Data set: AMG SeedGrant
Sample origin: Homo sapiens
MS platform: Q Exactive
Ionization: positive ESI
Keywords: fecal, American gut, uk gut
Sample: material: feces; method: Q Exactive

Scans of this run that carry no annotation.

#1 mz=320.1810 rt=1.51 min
86.097 (115) | 116.071 (269) | 132.102 (124) | 143.081 (296) | 161.092 (551) | 171.077 (79) | 189.087 (999) | 233.150 (113) | 302.171 (276) | 303.096 (154)

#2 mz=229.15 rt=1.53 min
86.097 (516) | 116.071 (999)

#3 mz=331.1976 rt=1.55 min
86.097 (707) | 129.102 (259) | 132.102 (900) | 154.097 (239) | 182.092 (360) | 186.124 (321) | 200.103 (293) | 214.118 (210) | 313.187 (999) | 331.196 (284)

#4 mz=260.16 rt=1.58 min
84.081 (146) | 86.097 (227) | 101.071 (187) | 118.086 (43) | 129.066 (204) | 129.102 (111) | 132.102 (336) | 147.113 (62) | 242.150 (107) | 260.160 (999)

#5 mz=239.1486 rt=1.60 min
89.060 (999) | 133.086 (621) | 151.096 (46) | 177.112 (72) | 195.123 (44) | 239.149 (194)

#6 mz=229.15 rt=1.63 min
86.097 (506) | 116.071 (999)

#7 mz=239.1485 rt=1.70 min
89.060 (999) | 133.086 (615) | 151.096 (52) | 177.112 (74) | 195.123 (38) | 239.149 (166)

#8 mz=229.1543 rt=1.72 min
86.097 (482) | 116.071 (999) | 229.154 (273)

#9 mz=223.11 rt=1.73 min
99.044 (49) | 120.081 (711) | 149.060 (21) | 166.086 (999) | 177.102 (416) | 185.082 (34) | 186.090 (102) | 223.107 (114)

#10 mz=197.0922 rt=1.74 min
111.056 (363) | 136.075 (465) | 151.086 (286) | 153.102 (136) | 154.086 (219) | 161.071 (83) | 162.055 (110) | 179.081 (516) | 180.065 (76) | 197.092 (999)

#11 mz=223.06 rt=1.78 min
99.044 (37) | 120.081 (810) | 166.086 (999) | 177.102 (434) | 185.082 (82) | 186.090 (278)

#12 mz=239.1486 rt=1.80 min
89.060 (999) | 107.071 (20) | 133.086 (583) | 151.096 (43) | 177.112 (74) | 195.122 (42) | 239.148 (165)

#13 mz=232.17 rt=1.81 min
86.097 (999) | 87.100 (720) | 118.087 (24) | 119.090 (22) | 129.103 (23) | 186.169 (103) | 232.173 (274)

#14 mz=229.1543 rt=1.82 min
86.097 (447) | 116.071 (999) | 229.154 (271)

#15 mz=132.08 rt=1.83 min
86.097 (999) | 90.948 (48) | 113.964 (70) | 132.081 (123)

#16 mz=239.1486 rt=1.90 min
89.060 (999) | 133.086 (606) | 151.096 (50) | 177.112 (57) | 195.122 (42) | 239.149 (185)

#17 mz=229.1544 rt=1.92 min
86.097 (430) | 116.071 (999) | 229.154 (270)

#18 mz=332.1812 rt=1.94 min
86.097 (61) | 118.086 (69) | 132.102 (75) | 142.086 (34) | 155.082 (33) | 173.092 (131) | 187.107 (999) | 201.087 (167) | 215.102 (543) | 332.183 (42)

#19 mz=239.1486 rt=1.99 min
89.060 (999) | 107.071 (23) | 133.086 (626) | 151.096 (57) | 177.112 (61) | 195.122 (43) | 239.149 (195)

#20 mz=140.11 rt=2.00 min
80.946 (112) | 98.956 (51) | 111.969 (80) | 112.039 (131) | 112.112 (28) | 116.966 (999) | 129.979 (28) | 140.107 (143)

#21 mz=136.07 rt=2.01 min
90.949 (216) | 91.055 (999) | 117.133 (169) | 117.960 (212) | 118.065 (326) | 125.961 (182)

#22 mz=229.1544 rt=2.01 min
86.097 (457) | 116.071 (999) | 229.154 (287)

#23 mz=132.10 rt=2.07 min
86.097 (999) | 90.948 (69) | 113.964 (113) | 122.019 (26) | 132.102 (211)

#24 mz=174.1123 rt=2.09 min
84.081 (116) | 86.061 (550) | 97.065 (281) | 111.080 (215) | 114.055 (234) | 114.092 (893) | 156.011 (209) | 156.102 (999) | 157.086 (358) | 174.112 (321)

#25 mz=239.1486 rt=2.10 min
89.060 (999) | 133.086 (598) | 151.096 (51) | 177.112 (63) | 193.107 (32) | 195.123 (29) | 203.082 (65) | 221.028 (28) | 221.095 (27) | 239.150 (175)

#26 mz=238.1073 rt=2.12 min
84.081 (117) | 86.097 (304) | 88.040 (40) | 129.102 (181) | 147.113 (86) | 164.107 (99) | 192.065 (40) | 192.102 (999) | 210.112 (146) | 238.106 (312)

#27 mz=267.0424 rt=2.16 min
90.948 (32) | 96.045 (46) | 103.039 (40) | 113.964 (999) | 131.974 (469) | 166.086 (28) | 172.005 (53) | 226.016 (50) | 244.027 (162) | 250.071 (92)

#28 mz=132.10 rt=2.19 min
86.097 (999) | 90.948 (70) | 113.964 (110) | 122.019 (29) | 132.102 (211)

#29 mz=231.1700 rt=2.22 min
84.081 (14) | 86.097 (572) | 115.087 (13) | 129.102 (20) | 132.102 (585) | 185.165 (215) | 213.159 (22) | 231.170 (999)

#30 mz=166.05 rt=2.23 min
95.050 (109) | 110.060 (22) | 120.081 (276) | 138.055 (999) | 142.967 (31) | 166.050 (105)

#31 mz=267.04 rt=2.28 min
86.097 (36) | 96.045 (79) | 113.964 (999) | 131.974 (470) | 166.086 (27) | 172.005 (52) | 226.016 (52) | 244.027 (161) | 249.087 (62) | 250.071 (402)

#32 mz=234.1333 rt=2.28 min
86.060 (68) | 90.055 (966) | 99.081 (57) | 104.071 (156) | 109.065 (102) | 116.034 (123) | 138.091 (86) | 198.112 (565) | 216.123 (622) | 234.133 (999)

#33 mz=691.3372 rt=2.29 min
112.051 (50) | 136.076 (93) | 235.142 (88) | 244.129 (999) | 263.140 (93) | 377.182 (100) | 448.218 (239) | 565.000 (49) | 610.507 (50) | 691.343 (446)

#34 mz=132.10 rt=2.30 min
86.097 (999) | 90.948 (74) | 113.964 (110) | 122.019 (33) | 132.102 (220)

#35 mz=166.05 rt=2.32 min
95.050 (105) | 110.060 (23) | 120.081 (162) | 138.055 (999) | 166.050 (84)

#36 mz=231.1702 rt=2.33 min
84.081 (120) | 86.097 (999) | 115.087 (121) | 118.086 (44) | 120.081 (86) | 129.102 (195) | 132.102 (302) | 147.113 (39) | 185.165 (147) | 231.170 (583)

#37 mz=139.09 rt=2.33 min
83.061 (35) | 95.050 (999) | 111.092 (25) | 115.970 (36) | 121.028 (422) | 124.063 (43) | 139.086 (738)

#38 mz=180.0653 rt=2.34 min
80.050 (66) | 106.065 (98) | 108.045 (720) | 120.081 (84) | 122.060 (215) | 134.060 (360) | 139.039 (49) | 150.055 (92) | 152.070 (999) | 180.065 (246)

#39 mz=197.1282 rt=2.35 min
84.081 (172) | 112.076 (58) | 115.050 (49) | 130.086 (185) | 134.096 (999) | 151.086 (42) | 153.102 (117) | 154.086 (46) | 169.097 (63) | 197.128 (652)

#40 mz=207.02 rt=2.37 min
86.097 (9) | 123.014 (137) | 163.032 (128) | 207.022 (999)

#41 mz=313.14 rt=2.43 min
208.096 (138) | 218.081 (117) | 235.107 (234) | 236.091 (999) | 250.107 (153) | 253.118 (428) | 260.091 (514) | 277.118 (134) | 278.102 (907) | 313.141 (223)

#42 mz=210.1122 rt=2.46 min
96.045 (108) | 122.060 (211) | 164.070 (60) | 168.065 (516) | 192.065 (13) | 192.102 (23) | 210.112 (999)

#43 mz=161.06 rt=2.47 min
91.023 (26) | 104.031 (45) | 113.036 (73) | 114.972 (49) | 117.039 (47) | 119.002 (33) | 126.044 (346) | 137.987 (165) | 139.051 (999) | 148.057 (197)

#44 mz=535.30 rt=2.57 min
235.082 (157) | 252.109 (565) | 306.119 (134) | 323.146 (706) | 336.167 (58) | 405.187 (109) | 422.214 (934) | 507.303 (123) | 518.272 (65) | 535.299 (999)

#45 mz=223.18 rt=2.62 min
86.097 (39) | 95.050 (920) | 129.139 (999) | 166.123 (42) | 180.101 (30) | 223.180 (400)

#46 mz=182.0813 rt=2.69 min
122.060 (184) | 123.044 (66) | 123.080 (46) | 124.112 (45) | 125.096 (169) | 136.076 (589) | 140.071 (125) | 164.070 (624) | 165.054 (120) | 182.081 (999)

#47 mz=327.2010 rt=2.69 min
87.044 (25) | 89.060 (999) | 133.086 (937) | 177.112 (280) | 221.138 (39) | 239.149 (46) | 283.175 (47) | 327.201 (493)

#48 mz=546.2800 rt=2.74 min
86.097 (130) | 185.165 (59) | 203.139 (181) | 213.159 (111) | 217.082 (216) | 245.076 (999) | 302.207 (67) | 316.149 (69) | 344.145 (903) | 457.229 (312)

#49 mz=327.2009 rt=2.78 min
87.045 (26) | 89.060 (999) | 133.086 (966) | 177.112 (256) | 195.123 (23) | 221.138 (43) | 239.149 (42) | 283.175 (43) | 327.201 (529)

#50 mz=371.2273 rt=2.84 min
87.045 (35) | 89.060 (999) | 133.086 (915) | 177.112 (316) | 221.138 (47) | 239.149 (23) | 283.174 (49) | 327.201 (44) | 371.228 (389)

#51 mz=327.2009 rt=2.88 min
86.097 (44) | 89.060 (999) | 133.086 (957) | 177.112 (263) | 182.049 (138) | 208.029 (287) | 221.138 (39) | 239.149 (58) | 283.175 (57) | 327.201 (529)

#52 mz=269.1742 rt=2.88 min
135.080 (88) | 151.112 (111) | 179.106 (105) | 191.143 (120) | 193.122 (120) | 205.158 (81) | 215.143 (122) | 233.153 (372) | 251.164 (257) | 269.174 (999)

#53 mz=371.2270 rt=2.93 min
87.044 (29) | 89.060 (980) | 131.070 (23) | 133.086 (999) | 177.112 (327) | 221.138 (43) | 239.148 (20) | 283.174 (54) | 327.202 (49) | 371.227 (419)

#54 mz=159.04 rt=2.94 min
99.081 (43) | 103.055 (372) | 114.972 (52) | 125.961 (40) | 128.951 (164) | 131.049 (999) | 135.945 (90) | 146.961 (83) | 153.956 (61) | 159.044 (694)

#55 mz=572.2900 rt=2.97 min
86.097 (74) | 183.149 (87) | 213.087 (175) | 229.118 (76) | 245.077 (95) | 326.170 (88) | 342.129 (146) | 455.213 (127) | 459.208 (226) | 572.290 (999)

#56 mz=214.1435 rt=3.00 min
86.097 (47) | 100.040 (53) | 124.076 (218) | 138.091 (141) | 150.128 (73) | 168.102 (47) | 178.122 (172) | 179.106 (91) | 196.133 (146) | 214.143 (999)

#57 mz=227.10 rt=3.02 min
86.097 (9) | 89.060 (6) | 139.052 (6) | 161.064 (27) | 174.072 (5) | 183.078 (49) | 199.086 (29) | 205.091 (163) | 207.054 (10) | 227.103 (999)

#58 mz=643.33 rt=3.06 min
185.092 (57) | 213.087 (230) | 229.118 (95) | 245.076 (64) | 247.128 (37) | 342.129 (219) | 441.197 (63) | 459.208 (999) | 526.250 (77) | 643.328 (165)

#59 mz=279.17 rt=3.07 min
86.097 (999) | 120.081 (90) | 166.086 (101) | 279.170 (139)

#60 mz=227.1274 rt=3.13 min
119.086 (42) | 121.101 (999) | 145.101 (28) | 149.096 (41) | 163.111 (216) | 167.106 (23) | 181.122 (277) | 191.106 (349) | 209.117 (146) | 227.127 (264)

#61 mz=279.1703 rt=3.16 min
86.097 (510) | 120.081 (999) | 132.102 (41) | 149.023 (25) | 166.086 (79) | 233.164 (44) | 279.170 (223)

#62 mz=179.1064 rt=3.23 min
91.055 (141) | 105.070 (36) | 117.070 (60) | 119.086 (999) | 133.101 (286) | 137.096 (129) | 161.096 (162) | 179.106 (279)

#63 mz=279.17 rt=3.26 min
86.097 (999) | 120.081 (537) | 138.032 (71) | 147.038 (46) | 149.023 (89) | 160.045 (104) | 166.086 (152) | 182.059 (122) | 204.072 (105) | 279.169 (228)

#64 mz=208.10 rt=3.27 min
120.081 (444) | 148.076 (999) | 162.091 (111) | 166.086 (212)

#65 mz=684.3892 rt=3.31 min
171.113 (43) | 187.107 (293) | 215.102 (227) | 298.175 (49) | 300.191 (47) | 314.171 (500) | 385.208 (999) | 399.223 (108) | 470.297 (113) | 498.292 (786)

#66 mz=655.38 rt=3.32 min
115.087 (60) | 198.124 (70) | 226.118 (659) | 283.140 (58) | 339.202 (270) | 411.198 (79) | 470.297 (999) | 507.256 (76) | 524.282 (244) | 655.378 (386)

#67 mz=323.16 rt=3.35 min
86.097 (61) | 124.076 (107) | 132.102 (22) | 136.075 (27) | 164.070 (392) | 182.081 (999) | 305.149 (23) | 323.158 (38)

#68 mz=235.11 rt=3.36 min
86.097 (8) | 120.081 (8) | 147.091 (22) | 161.107 (9) | 173.071 (8) | 189.102 (49) | 191.081 (188) | 207.113 (13) | 217.097 (343) | 235.107 (999)

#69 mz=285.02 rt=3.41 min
92.050 (69) | 108.045 (125) | 130.017 (25) | 156.011 (999) | 285.020 (366)

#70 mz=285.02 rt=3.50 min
92.050 (73) | 108.045 (116) | 130.017 (24) | 156.011 (999) | 285.020 (404)

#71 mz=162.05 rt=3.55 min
91.055 (35) | 116.050 (39) | 118.065 (999) | 134.060 (32) | 144.044 (125)

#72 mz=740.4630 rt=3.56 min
87.045 (177) | 89.060 (999) | 131.070 (73) | 133.086 (912) | 175.096 (70) | 177.112 (368) | 221.138 (84) | 283.174 (34) | 723.436 (378) | 740.463 (392)

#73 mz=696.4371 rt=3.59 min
87.045 (170) | 89.060 (999) | 131.070 (68) | 133.086 (995) | 175.097 (63) | 177.112 (383) | 221.139 (77) | 309.192 (49) | 679.410 (411) | 696.437 (415)

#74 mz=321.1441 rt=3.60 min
243.112 (63) | 257.128 (61) | 258.112 (175) | 285.123 (999) | 286.107 (39) | 303.133 (550) | 304.117 (197)

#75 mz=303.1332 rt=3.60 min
243.112 (103) | 257.128 (444) | 285.123 (999) | 303.133 (349)

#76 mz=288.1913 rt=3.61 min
84.081 (19) | 86.097 (176) | 129.102 (38) | 132.102 (158) | 156.011 (42) | 157.015 (46) | 157.097 (15) | 242.187 (33) | 270.179 (17) | 288.191 (999)

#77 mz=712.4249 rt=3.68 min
86.097 (165) | 187.107 (285) | 201.123 (125) | 229.118 (278) | 300.155 (112) | 300.191 (79) | 342.202 (454) | 413.239 (999) | 498.328 (123) | 526.323 (761)

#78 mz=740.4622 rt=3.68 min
87.045 (183) | 89.060 (999) | 133.086 (976) | 175.096 (114) | 177.112 (432) | 221.138 (101) | 327.202 (105) | 371.227 (99) | 723.436 (188) | 740.464 (408)

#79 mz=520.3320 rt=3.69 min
86.097 (115) | 87.044 (97) | 89.060 (925) | 131.070 (56) | 133.086 (999) | 177.112 (440) | 221.138 (100) | 459.279 (53) | 503.305 (880) | 520.334 (301)

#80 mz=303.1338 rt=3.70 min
86.097 (36) | 180.102 (31) | 229.134 (38) | 243.112 (21) | 257.128 (999) | 259.144 (65) | 285.123 (263) | 303.134 (562)

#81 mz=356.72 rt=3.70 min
86.097 (360) | 185.128 (86) | 187.107 (999) | 201.123 (703) | 211.180 (76) | 229.118 (262) | 239.175 (59) | 300.154 (41) | 300.191 (50) | 342.202 (211)

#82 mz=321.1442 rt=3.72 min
86.097 (23) | 257.128 (461) | 258.112 (236) | 259.143 (43) | 285.123 (162) | 286.107 (75) | 303.133 (688) | 304.117 (999)

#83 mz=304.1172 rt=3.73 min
138.091 (21) | 164.070 (27) | 216.101 (17) | 230.116 (31) | 257.128 (23) | 258.111 (553) | 258.132 (161) | 260.147 (18) | 286.103 (140) | 304.116 (999)

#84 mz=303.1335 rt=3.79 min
86.095 (34) | 120.079 (25) | 180.102 (66) | 229.134 (45) | 257.128 (999) | 259.144 (67) | 285.123 (243) | 303.134 (494)

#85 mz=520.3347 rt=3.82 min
86.097 (211) | 87.044 (93) | 89.060 (991) | 120.081 (96) | 133.086 (999) | 177.112 (411) | 221.138 (88) | 242.149 (94) | 503.306 (947) | 520.334 (337)

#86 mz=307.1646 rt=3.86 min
138.091 (158) | 140.107 (102) | 150.055 (310) | 164.070 (130) | 176.034 (172) | 244.133 (108) | 272.128 (465) | 289.154 (999) | 290.138 (570) | 307.165 (474)

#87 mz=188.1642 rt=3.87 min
76.040 (43) | 128.143 (26) | 142.159 (999) | 188.164 (333)

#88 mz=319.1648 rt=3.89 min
148.075 (620) | 166.086 (999) | 194.081 (461) | 231.149 (43) | 259.143 (36) | 273.159 (566) | 291.170 (143) | 301.154 (539) | 302.102 (46) | 319.165 (258)

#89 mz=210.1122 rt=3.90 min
124.076 (85) | 138.091 (43) | 150.091 (143) | 164.070 (39) | 164.107 (605) | 165.091 (56) | 167.094 (409) | 168.102 (74) | 192.102 (999) | 210.112 (547)

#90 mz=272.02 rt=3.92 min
142.068 (486) | 187.066 (999) | 188.074 (175) | 191.954 (143) | 237.941 (28) | 266.011 (26)

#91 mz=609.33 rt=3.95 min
343.165 (54) | 359.159 (310) | 360.167 (58) | 466.233 (764) | 467.241 (178) | 468.248 (118) | 484.243 (185) | 485.251 (169) | 591.317 (999) | 609.325 (427)

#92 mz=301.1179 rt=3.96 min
86.097 (58) | 116.071 (56) | 148.076 (148) | 226.073 (96) | 229.097 (120) | 241.097 (575) | 255.112 (439) | 273.160 (70) | 283.107 (999) | 301.118 (347)

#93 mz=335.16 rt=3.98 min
126.091 (61) | 243.113 (24) | 257.128 (490) | 259.144 (40) | 275.138 (29) | 285.123 (455) | 289.154 (27) | 303.133 (999) | 317.148 (65) | 335.159 (39)

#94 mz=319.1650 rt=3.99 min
124.076 (33) | 148.075 (664) | 166.086 (999) | 194.081 (538) | 231.149 (35) | 259.144 (34) | 273.159 (541) | 291.170 (128) | 301.154 (564) | 319.165 (248)

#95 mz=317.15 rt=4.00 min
86.097 (40) | 152.070 (48) | 229.133 (661) | 243.150 (25) | 255.149 (120) | 257.128 (353) | 271.144 (521) | 289.154 (999) | 299.138 (760) | 317.149 (581)

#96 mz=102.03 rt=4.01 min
79.018 (999) | 84.045 (34) | 88.024 (661) | 91.002 (30) | 97.029 (41)

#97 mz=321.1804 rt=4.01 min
108.081 (180) | 126.091 (275) | 150.091 (440) | 168.102 (999) | 178.086 (547) | 196.097 (352) | 275.175 (511) | 293.185 (225) | 303.170 (809) | 321.180 (530)

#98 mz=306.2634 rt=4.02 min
86.097 (11) | 88.076 (8) | 110.071 (12) | 120.081 (9) | 126.092 (22) | 200.201 (106) | 244.227 (106) | 288.202 (13) | 288.252 (11) | 306.263 (999)

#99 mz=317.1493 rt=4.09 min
152.070 (59) | 229.133 (682) | 243.149 (30) | 255.149 (130) | 257.128 (349) | 261.160 (23) | 271.144 (532) | 289.154 (999) | 299.138 (747) | 317.149 (528)

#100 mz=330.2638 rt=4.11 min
86.097 (182) | 97.102 (246) | 99.081 (343) | 125.096 (416) | 140.143 (335) | 171.101 (184) | 189.112 (999) | 277.215 (411) | 312.252 (181) | 330.266 (274)

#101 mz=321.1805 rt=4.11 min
108.081 (177) | 126.091 (277) | 150.091 (486) | 168.102 (999) | 178.086 (571) | 196.097 (389) | 275.175 (574) | 293.185 (278) | 303.170 (866) | 321.180 (600)

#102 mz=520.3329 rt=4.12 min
86.097 (110) | 87.045 (83) | 89.060 (989) | 131.070 (35) | 133.086 (999) | 177.112 (374) | 221.138 (105) | 459.279 (61) | 503.305 (747) | 520.336 (329)

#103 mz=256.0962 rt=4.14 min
182.096 (284) | 210.091 (257) | 228.101 (999) | 256.096 (70)

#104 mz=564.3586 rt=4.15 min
86.097 (107) | 87.044 (119) | 89.060 (999) | 131.070 (74) | 133.086 (925) | 177.112 (430) | 221.137 (101) | 283.174 (38) | 547.332 (708) | 564.366 (410)

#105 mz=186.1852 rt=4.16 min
81.070 (60) | 83.086 (18) | 84.081 (15) | 85.065 (10) | 95.086 (105) | 109.101 (54) | 151.148 (16) | 163.115 (35) | 168.174 (232) | 186.185 (999)

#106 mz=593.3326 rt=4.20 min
343.165 (125) | 344.172 (359) | 345.171 (9) | 468.249 (128) | 469.256 (70) | 593.332 (999)

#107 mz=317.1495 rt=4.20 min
86.097 (98) | 113.060 (50) | 229.133 (329) | 255.149 (61) | 257.128 (214) | 271.143 (273) | 285.123 (44) | 289.154 (531) | 299.138 (452) | 317.149 (999)

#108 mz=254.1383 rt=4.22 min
145.101 (56) | 163.075 (74) | 173.096 (54) | 191.106 (823) | 219.101 (999) | 237.112 (21) | 254.138 (904)

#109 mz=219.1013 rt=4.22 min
107.049 (11) | 117.070 (10) | 145.101 (129) | 146.073 (6) | 155.085 (60) | 163.075 (243) | 173.096 (243) | 191.106 (244) | 201.091 (9) | 219.101 (999)

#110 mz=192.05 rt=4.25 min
118.073 (38) | 146.104 (126) | 164.079 (49) | 174.037 (999) | 192.048 (144)

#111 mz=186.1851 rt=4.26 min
81.070 (58) | 83.086 (18) | 84.081 (10) | 85.065 (5) | 95.086 (104) | 109.101 (43) | 151.148 (19) | 163.114 (23) | 168.174 (229) | 186.185 (999)

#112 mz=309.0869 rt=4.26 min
86.097 (15) | 126.091 (9) | 206.083 (8) | 263.081 (212) | 273.185 (23) | 281.092 (231) | 291.165 (14) | 291.195 (22) | 309.086 (999)

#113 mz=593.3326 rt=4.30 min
86.097 (17) | 89.060 (17) | 133.086 (16) | 343.165 (133) | 344.172 (393) | 468.248 (122) | 469.256 (63) | 593.332 (999)

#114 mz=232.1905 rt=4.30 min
88.076 (527) | 106.086 (999) | 127.112 (29) | 156.139 (48) | 171.138 (220) | 186.185 (32) | 214.180 (59) | 232.190 (415)

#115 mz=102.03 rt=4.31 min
79.018 (999) | 84.045 (33) | 85.029 (23) | 88.024 (634) | 97.029 (42)

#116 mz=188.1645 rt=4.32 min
84.045 (24) | 109.101 (201) | 127.112 (638) | 142.159 (161) | 146.060 (35) | 146.154 (30) | 160.022 (25) | 170.154 (293) | 171.138 (999) | 188.164 (616)

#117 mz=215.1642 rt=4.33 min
81.070 (377) | 95.086 (365) | 107.086 (297) | 109.102 (298) | 121.101 (329) | 125.096 (256) | 139.111 (222) | 161.132 (461) | 179.143 (607) | 197.153 (999)

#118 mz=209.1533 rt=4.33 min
107.086 (234) | 109.065 (273) | 125.096 (156) | 135.080 (999) | 163.112 (157) | 165.127 (213) | 173.132 (214) | 191.107 (167) | 191.143 (438) | 209.153 (429)
